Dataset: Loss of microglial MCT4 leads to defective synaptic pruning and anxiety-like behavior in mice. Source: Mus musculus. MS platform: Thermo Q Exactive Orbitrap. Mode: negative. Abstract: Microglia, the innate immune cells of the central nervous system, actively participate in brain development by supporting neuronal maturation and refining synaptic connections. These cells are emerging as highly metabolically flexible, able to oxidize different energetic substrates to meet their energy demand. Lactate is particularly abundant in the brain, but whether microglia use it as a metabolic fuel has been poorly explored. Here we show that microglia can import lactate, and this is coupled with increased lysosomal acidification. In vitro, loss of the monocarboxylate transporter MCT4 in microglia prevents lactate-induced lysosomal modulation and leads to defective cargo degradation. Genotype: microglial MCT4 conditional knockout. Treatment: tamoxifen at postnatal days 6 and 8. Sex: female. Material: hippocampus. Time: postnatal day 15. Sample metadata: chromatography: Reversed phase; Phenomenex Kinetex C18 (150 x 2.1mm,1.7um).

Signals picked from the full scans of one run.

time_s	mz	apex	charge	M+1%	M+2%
2	83.023	8.4e5	-	-	-
2	94.979	1.3e6	-	-	-
4	94.979	1.4e6	-	-	-
8	115.050	1.2e5	-	-	-
11	116.927	8.6e5	-	-	-
12	94.979	1.5e6	-	-	-
15	83.023	6.1e5	-	-	-
24	83.023	5.5e5	-	-	-
26	116.927	8.7e5	-	-	-
26	155.000	2.7e5	-	-	-
28	94.979	1.1e6	-	-	-
28	116.927	8.7e5	-	-	-
28	155.000	2.8e5	-	-	-
30	116.927	8.9e5	-	-	-
30	217.002	3.2e5	1	6	-
30	202.987	2.6e5	1	5	-
30	155.000	2.6e5	-	-	-
30	188.971	1.6e5	1	4	-
30	160.976	1.2e5	1	3	-
31	320.062	6.4e5	1	12	2
31	325.065	2.1e5	1	11	-
31	159.526	1.8e5	2	14	-
31	302.051	1.7e5	1	13	-
31	403.008	1.2e5	-	-	-
31	303.083	2.9e6	1	12	2
31	285.072	6.3e5	1	11	-
31	151.037	3.9e5	2	12	-
31	196.022	3.2e5	1	6	-
31	129.018	1.9e5	-	-	-
31	230.529	1.7e5	-	-	-
32	174.039	7.2e7	1	6	1
32	130.050	4.4e6	1	6	1
32	302.533	1.8e6	2	19	-
32	565.047	1.3e6	1	16	6
32	606.074	1.2e6	1	20	6
32	147.029	1.0e6	1	6	-
32	115.002	8.6e5	1	4	-
32	354.061	7.6e5	1	11	4
32	96.959	7.3e5	-	-	-
32	273.966	7.3e5	1	10	4
32	282.020	6.1e5	1	6	-
32	188.055	5.1e5	1	7	-
32	305.044	4.7e5	-	-	-
32	114.018	4.4e5	-	-	-
32	371.070	4.3e5	1	15	-
32	156.029	4.3e5	1	5	-
32	338.066	4.2e5	1	10	4
32	304.060	4.1e5	-	-	-
32	175.037	2.3e5	-	-	-
32	261.072	1.9e5	-	-	-
32	272.008	1.8e5	-	-	-
32	275.088	1.6e5	1	16	-
32	173.008	1.4e5	-	-	-
32	349.088	1.0e5	-	-	-
32	176.526	1.0e5	-	-	-
32	138.969	9.7e4	-	-	-
32	479.108	9.7e4	-	-	-
32	282.521	9.6e4	2	39	-
32	133.013	6.9e6	1	4	1
32	117.018	3.2e6	1	4	1
32	161.044	5.7e5	1	6	-
32	558.063	5.5e5	1	19	-
32	305.068	5.1e5	2	24	-
32	434.070	2.7e5	-	-	-
32	73.028	2.4e5	-	-	-
32	611.144	2.3e5	1	24	64
32	404.059	2.1e5	-	-	-
32	100.998	1.4e5	-	-	-
32	99.018	1.1e5	-	-	-
32	207.014	1.1e5	-	-	-
32	344.038	1.1e5	-	-	-
32	132.031	1.8e5	-	-	-
32	498.076	1.3e5	1	19	-
33	229.011	2.8e6	1	5	2
33	259.022	2.3e6	1	7	2
33	322.044	8.2e5	1	11	-
33	426.022	3.0e5	1	10	-
33	168.989	3.0e5	-	-	-
33	289.033	2.9e5	1	6	-
33	300.048	1.4e5	-	-	-
33	293.999	1.3e5	-	-	-
33	319.043	1.3e5	-	-	-
33	306.960	1.2e5	-	-	-
33	323.028	2.8e6	1	10	2
33	110.984	4.4e5	-	-	-
33	326.988	4.2e5	-	-	-
33	272.017	4.0e5	-	-	-
33	356.999	4.0e5	-	-	-
33	171.005	3.9e5	-	-	-
33	174.946	2.9e5	-	-	-
33	522.087	2.0e5	-	-	-
33	420.021	1.9e5	-	-	-
33	401.060	1.2e5	-	-	-
34	421.005	9.3e5	1	12	4
34	196.894	3.8e5	-	-	-
34	216.927	1.7e5	-	-	-
34	314.905	1.5e5	-	-	-
34	390.900	1.4e5	-	-	-
34	640.970	1.3e5	-	-	-
34	671.074	1.1e5	-	-	-
